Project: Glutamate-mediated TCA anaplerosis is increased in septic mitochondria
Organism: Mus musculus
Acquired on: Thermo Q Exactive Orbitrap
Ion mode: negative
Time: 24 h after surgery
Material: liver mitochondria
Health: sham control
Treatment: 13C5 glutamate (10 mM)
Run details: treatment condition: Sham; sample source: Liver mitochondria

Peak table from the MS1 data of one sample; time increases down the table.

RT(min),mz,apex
0.98,365.033,2.2e5
0.99,535.648,2.2e5
1.01,244.142,8.7e5
1.01,301.164,2.7e5
1.01,230.126,2.5e5
1.02,244.167,4.5e6
1.02,232.131,1.5e6
1.02,246.147,1.0e6
1.02,260.137,8.8e5
1.02,156.991,8.5e5
1.02,326.171,3.3e5
1.02,120.067,3.3e5
1.03,274.153,5.1e5
1.03,333.142,2.3e5
1.03,262.105,2.1e5
1.04,216.100,2.8e5
1.05,272.174,6.9e5
1.05,225.100,6.5e5
1.06,258.183,2.4e6
1.06,154.063,1.7e6
1.06,290.137,2.7e5
1.06,198.089,2.2e5
1.07,276.139,8.5e5
1.07,170.057,5.2e5
1.07,184.073,4.5e5
1.07,267.147,3.1e5
1.07,276.121,3.0e5
1.07,255.111,2.7e5
1.08,246.110,4.4e5
1.08,241.095,3.5e5
1.08,230.115,2.2e5
1.10,253.131,3.4e5
1.10,259.186,3.0e5
1.10,299.007,2.8e5
1.11,308.162,4.7e5
1.11,336.169,3.3e5
1.14,286.189,1.2e6
1.15,159.103,8.1e5
1.15,202.988,7.6e5
1.15,249.979,2.7e5
1.15,237.100,2.0e5
1.20,189.067,2.3e5
1.21,141.017,3.2e6
1.21,179.015,1.8e6
1.21,221.025,1.6e6
1.21,181.010,1.4e6
1.21,139.000,2.9e5
1.29,274.142,1.6e6
1.30,292.168,2.4e5
1.31,226.120,2.3e5
1.32,302.148,1.7e6
1.32,260.126,8.5e5
1.32,240.970,2.8e5
1.33,131.046,9.6e5
1.33,242.115,3.6e5
1.34,104.036,1.9e6
1.34,134.047,4.9e5
1.35,74.025,4.9e5
1.35,239.017,4.4e5
1.35,398.121,3.1e5
1.35,292.073,2.9e5
1.36,104.036,3.2e6
1.36,131.046,3.1e6
1.36,361.139,1.7e6
1.36,388.150,8.9e5
1.36,302.102,8.9e5
1.36,113.036,5.6e5
1.36,331.128,5.3e5
1.36,573.221,4.5e5
1.37,124.008,3.3e6
1.37,402.166,1.3e6
1.37,471.153,1.1e6
1.37,134.046,8.3e5
1.37,345.144,6.6e5
1.37,78.959,3.3e5
1.38,175.073,4.5e6
1.38,191.068,3.4e6
1.38,159.078,3.3e6
1.38,202.084,2.5e6
1.38,161.057,1.6e6
1.38,88.041,1.5e6
1.38,127.052,1.0e6
1.38,288.132,5.1e5
1.38,381.111,4.7e5
1.38,291.143,3.6e5
1.38,184.073,2.8e5
1.38,188.068,2.1e5
1.38,227.066,2.1e5
1.38,155.002,2.0e5
1.39,118.051,4.0e6
1.39,259.105,2.4e6
1.39,186.100,1.7e6
1.39,325.126,1.3e6
1.39,218.079,1.0e6
1.39,284.099,7.7e5
1.39,375.155,6.5e5
1.39,268.105,6.0e5
1.39,332.170,4.9e5
1.39,222.077,3.9e5
1.39,275.149,2.4e5
1.39,79.958,2.3e5
1.39,394.113,2.2e5
1.40,232.094,3.8e6
1.40,298.115,1.7e6
1.40,273.121,1.1e6
1.40,339.142,9.7e5
1.40,305.159,5.1e5
1.40,246.122,5.1e5
1.40,124.067,3.6e5
1.40,346.186,2.9e5
1.40,115.088,2.5e5
1.40,101.072,2.1e5
1.40,178.072,2.0e5
1.41,179.056,4.9e6
1.41,274.142,1.7e6
1.41,89.025,1.4e6
1.41,215.033,1.2e6
1.41,239.078,1.0e6
1.41,113.025,9.4e5
1.41,143.035,4.3e5
1.41,355.137,4.1e5
1.41,264.110,3.5e5
1.41,181.072,2.7e5
1.41,263.126,2.5e5
1.41,225.062,2.0e5
1.42,205.083,4.5e6
1.42,246.110,1.9e6
1.42,161.046,1.2e6
1.42,369.152,7.3e5
1.42,201.089,7.2e5
1.42,192.088,4.7e5
1.42,426.163,4.4e5
1.42,622.221,2.2e5
1.43,563.184,3.3e6
1.43,503.163,2.7e6
1.43,665.215,1.1e6
1.43,725.235,9.3e5
1.43,383.120,3.6e5
1.43,549.169,2.6e5
1.43,185.094,2.5e5
1.43,425.131,2.1e5
1.44,446.153,4.5e6
1.44,517.190,3.7e6
1.44,487.179,3.4e6
1.44,501.195,2.7e6
1.44,547.200,2.4e6
1.44,433.121,2.4e6
1.44,845.274,2.3e6
1.44,561.216,2.0e6
1.44,430.158,1.5e6
1.44,556.166,1.4e6
1.44,473.164,1.2e6
1.44,466.125,1.0e6
1.44,533.185,8.3e5
1.44,416.142,4.8e5
1.44,496.180,2.6e5
1.45,445.121,4.6e5
1.45,430.122,3.3e5
1.46,501.220,4.3e5
1.46,101.020,2.7e5
1.46,83.013,2.1e5
1.46,682.753,2.0e5
1.47,113.930,1.4e6
1.47,681.209,1.1e6
1.47,339.283,5.7e5
1.47,114.041,5.3e5
1.47,688.453,4.8e5
1.47,678.056,4.1e5
1.47,435.092,3.6e5
1.47,488.163,2.9e5
1.47,171.060,2.4e5
1.47,92.327,2.1e5
1.48,417.126,4.0e6
1.48,76.139,3.1e6
1.48,71.013,2.3e6
1.48,119.034,2.0e6
1.48,684.198,1.8e6
1.48,729.229,1.2e6
1.48,388.110,1.1e6
1.48,170.809,1.1e6
1.48,113.024,9.6e5
1.48,82.585,8.6e5
1.48,443.141,7.8e5
1.48,342.952,6.7e5
1.48,469.132,6.3e5
1.48,85.280,5.9e5
1.48,76.251,5.8e5
1.48,688.461,5.3e5
1.48,521.173,4.9e5
1.48,459.137,4.2e5
1.48,339.093,4.0e5
1.48,682.745,2.9e5
1.48,683.700,2.5e5
1.48,340.256,2.4e5
1.48,501.147,2.3e5
1.48,128.587,2.2e5
1.48,82.697,2.1e5
1.49,431.141,1.1e6
1.49,339.280,6.2e5
1.49,678.049,5.9e5
1.49,464.142,4.5e5
1.49,341.968,2.3e5
1.50,445.157,1.2e6
1.50,384.116,5.6e5
1.50,117.124,4.1e5
1.50,441.126,4.0e5
1.50,1029.342,3.1e5
1.50,100.285,3.0e5
1.51,89.024,4.5e6
1.51,221.067,3.6e6
1.51,179.056,2.8e6
1.51,401.117,1.7e6
1.51,401.120,1.4e6
1.51,85.279,1.2e6
1.51,71.013,4.9e5
1.51,85.030,3.8e5
1.51,92.326,2.5e5
1.51,73.029,2.5e5
1.52,119.035,1.4e6
1.52,87.045,1.0e6
1.52,208.059,9.2e5
1.52,156.013,8.1e5
1.52,683.275,5.5e5
1.52,341.082,4.0e5
1.52,345.118,2.9e5
1.52,341.144,2.7e5
1.53,253.093,1.8e6
1.53,101.024,1.3e6
1.53,531.206,1.2e6
1.53,79.957,1.1e6
1.53,559.237,6.8e5
1.53,545.221,6.4e5
1.53,79.957,5.9e5
1.53,208.056,2.4e5
1.53,683.324,2.1e5
1.54,208.060,1.3e6
1.54,119.035,1.2e6
1.54,683.282,4.5e5
1.54,208.057,4.1e5
1.54,99.009,3.7e5
1.54,503.174,3.0e5
1.54,572.232,2.9e5
1.54,543.205,2.4e5
1.54,553.960,2.2e5
1.54,546.441,2.1e5
1.54,135.045,2.0e5
1.55,114.056,7.2e5
1.55,137.548,3.7e5
1.55,131.035,2.9e5
1.55,388.129,2.6e5
1.55,106.772,2.0e5
1.56,79.957,1.3e6
1.56,101.024,1.3e6
1.56,113.025,9.1e5
1.56,75.009,8.7e5
1.56,683.290,2.8e5
1.56,145.062,2.5e5
1.56,114.042,2.3e5
1.57,341.120,4.2e6
1.57,87.009,3.5e5
1.57,193.072,2.7e5
1.58,99.147,1.1e6
1.58,134.047,5.0e5
1.58,99.259,2.9e5
1.58,99.146,2.9e5
1.58,586.247,2.9e5
1.58,429.156,2.4e5
1.58,658.234,2.4e5
1.58,134.025,2.1e5
1.58,111.020,2.0e5
1.59,79.957,1.4e6
1.59,71.013,8.4e5
1.59,458.189,4.9e5
1.59,405.109,4.0e5
1.59,452.136,3.4e5
1.59,574.211,2.0e5
1.60,766.229,2.7e5
1.60,488.182,2.0e5
1.61,89.024,2.3e6
1.61,221.067,1.7e6
1.61,79.957,9.8e5
1.61,183.006,2.2e5
1.62,127.015,7.4e5
1.62,113.025,6.3e5
1.62,515.210,5.5e5
1.62,341.136,3.4e5
1.62,683.159,2.4e5
1.62,340.943,2.2e5
1.63,683.273,4.6e5
1.63,208.073,3.0e5
1.64,71.013,6.8e5
1.64,342.102,3.9e5
1.64,210.072,3.6e5
1.64,114.020,2.3e5
1.65,101.025,1.1e6
1.65,113.024,5.8e5
1.65,341.167,1.9e5
1.66,404.105,2.7e6
1.66,342.955,2.9e5
1.66,341.063,2.0e5
1.67,121.030,8.7e5
1.68,75.009,8.9e5
1.68,157.087,2.7e5
1.69,401.118,8.6e5
1.69,181.010,8.3e5
1.69,103.040,8.1e5
1.69,75.917,7.3e5
1.69,529.226,5.1e5
1.69,87.009,4.9e5
1.70,119.035,7.9e5
1.70,401.148,6.1e5
1.70,85.030,3.0e5
1.70,99.259,2.1e5
1.71,89.024,2.2e6
1.71,79.957,8.4e5
1.72,550.165,1.0e6
1.72,342.104,2.7e5
1.72,683.273,2.4e5
1.72,98.025,1.9e5
1.73,113.025,5.6e5
1.74,119.035,5.3e5
1.74,187.109,3.2e5
1.75,75.916,3.7e6
1.75,89.024,1.4e6
1.75,89.024,1.1e6
1.75,71.014,3.8e5
1.76,127.015,8.0e5
1.76,75.009,7.9e5
1.76,208.059,4.8e5
1.76,105.038,3.7e5
1.76,128.036,3.0e5
1.76,111.009,2.0e5
1.77,221.025,1.6e6
1.77,550.205,7.6e5
1.77,765.226,7.5e5
1.78,103.040,9.1e5
1.78,119.035,3.6e5
1.79,134.047,5.6e5
1.79,159.030,3.2e5
1.79,425.088,3.1e5
1.79,832.273,2.2e5
1.79,89.025,8.2e5
1.79,121.030,7.1e5
1.79,140.108,3.7e5
1.79,522.184,3.7e5
1.79,443.100,2.7e5
1.79,550.211,2.0e5
1.80,490.161,8.9e5
1.80,423.113,5.1e5
1.80,914.274,2.8e5
1.81,400.093,4.5e5
1.81,147.020,3.8e5
1.82,79.957,1.0e6
1.83,179.014,1.8e6
1.83,208.060,8.1e5
1.85,178.958,1.7e6
1.85,134.047,8.2e5
1.85,263.036,7.6e5
1.85,158.951,2.1e5
1.86,417.138,7.6e5
1.86,116.072,3.0e5
1.87,221.025,4.0e6
1.87,181.010,3.1e6
1.87,79.957,1.1e6
1.87,223.021,1.1e6
1.87,632.185,3.1e5
1.87,192.973,2.4e5
1.87,781.233,2.0e5
1.88,166.994,4.3e5
1.89,212.075,4.4e6
1.90,207.010,6.3e5
1.90,119.035,2.1e5
1.91,267.147,3.1e5
1.92,102.976,1.7e6
1.92,142.991,5.8e5
1.92,140.995,4.3e5
1.95,212.076,4.9e6
1.95,222.029,2.6e5
1.97,79.957,5.4e5
2.00,483.135,9.5e5
2.00,341.099,5.5e5
2.00,743.245,4.3e5
2.00,75.916,4.0e5
2.00,433.121,3.9e5
2.00,1025.332,3.0e5
2.00,415.111,2.1e5
2.00,76.028,2.1e5
2.00,766.230,2.0e5
2.05,342.113,3.5e6
2.05,179.015,2.8e6
2.05,164.999,3.9e5
2.06,139.000,3.5e5
2.09,79.957,6.4e5
2.09,417.138,5.4e5
2.09,203.104,3.6e5
2.09,256.992,3.0e5
2.09,258.988,2.4e5
2.10,208.060,5.2e5
2.13,208.071,4.0e5
2.13,291.990,2.3e5
